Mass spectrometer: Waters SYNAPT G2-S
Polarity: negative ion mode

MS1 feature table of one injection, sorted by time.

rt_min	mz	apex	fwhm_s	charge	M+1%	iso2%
1.84	461.132	2.0e3	7	-	-	-
1.84	277.119	2.0e3	5	-	-	-
1.84	495.151	2.0e3	5	-	-	-
1.84	264.089	1.9e3	11	-	-	-
1.84	241.035	1.8e3	8	-	-	-
1.84	244.083	1.7e3	7	-	-	-
1.84	419.029	1.7e3	7	-	-	-
1.84	226.072	1.7e3	5	-	-	-
1.84	347.094	1.7e3	11	-	-	-
1.84	240.051	1.7e3	7	-	-	-
1.84	291.108	9.4e2	14	-	-	-
1.84	147.031	7.2e2	25	-	-	-
1.84	318.029	6.4e2	7	-	-	-
1.87	328.068	5.1e3	8	-	-	-
1.87	176.036	5.0e3	5	-	-	-
1.87	255.992	4.3e3	5	-	-	-
1.87	128.035	4.3e3	12	-	-	-
1.87	307.103	4.2e3	9	-	-	-
1.87	194.046	3.3e3	8	-	-	-
1.87	366.122	1.6e3	7	-	-	-
1.87	233.103	1.3e3	4	-	-	-
1.87	337.054	1.2e3	7	-	-	-
1.87	272.023	1.2e3	11	-	-	-
1.88	214.966	4.1e3	4	-	-	-
1.88	332.045	3.4e3	4	-	-	-
1.88	355.154	6.1e2	7	-	-	-
1.90	303.018	3.0e3	4	-	-	-
1.90	278.071	2.7e3	12	-	-	-
1.90	149.024	1.6e3	4	-	-	-
1.90	169.013	8.6e2	10	-	-	-
1.90	252.979	7.9e2	6	-	-	-
1.90	437.076	6.9e2	10	-	-	-
1.90	317.034	6.3e2	6	-	-	-
1.92	407.066	4.2e3	5	-	-	-
1.92	415.089	3.6e3	4	1	17	-
1.92	287.023	3.1e3	7	-	-	-
1.92	202.018	2.9e3	5	-	-	-
1.92	216.087	2.3e3	6	-	-	-
1.92	226.017	2.0e3	5	-	-	-
1.92	227.104	1.8e3	7	-	-	-
